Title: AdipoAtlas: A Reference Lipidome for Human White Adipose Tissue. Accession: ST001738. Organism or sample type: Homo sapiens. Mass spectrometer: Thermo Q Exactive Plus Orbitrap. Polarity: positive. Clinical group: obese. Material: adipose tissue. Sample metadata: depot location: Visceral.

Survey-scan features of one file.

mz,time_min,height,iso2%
191.179,2.75,1.6e6,-
135.117,2.75,8.1e5,-
363.157,2.75,6.7e5,-
199.189,2.87,1.5e6,-
311.126,2.88,5.6e5,-
103.956,2.91,1.1e6,-
336.238,2.92,5.0e5,-
214.084,2.93,7.8e5,-
456.296,2.93,5.3e5,-
461.251,2.96,7.3e5,-
100.076,2.97,5.9e6,-
214.085,2.99,7.7e5,-
214.095,3.00,7.3e5,-
214.085,3.04,7.3e5,-
141.000,3.05,2.9e6,-
325.201,3.05,9.5e5,-
118.065,3.08,2.0e6,-
214.084,3.08,8.0e5,-
100.076,3.17,5.8e6,-
616.177,3.17,5.1e5,-
327.078,3.19,1.3e6,-
100.076,3.22,5.6e6,-
266.150,3.25,1.1e6,-
288.253,3.26,2.7e6,2
310.235,3.26,1.7e6,-
146.980,3.30,3.7e6,-
214.084,3.35,6.8e5,-
291.195,3.35,6.3e5,-
309.206,3.36,5.4e6,2
103.956,3.36,1.1e6,-
125.986,3.38,1.5e6,-
146.980,3.39,3.8e6,-
100.076,3.41,5.5e6,-
265.216,3.41,5.2e5,16
244.227,3.44,2.2e6,-
322.238,3.47,3.3e6,-
277.180,3.47,2.5e6,-
249.185,3.47,1.1e6,-
161.096,3.48,1.1e6,-
203.107,3.48,1.1e6,-
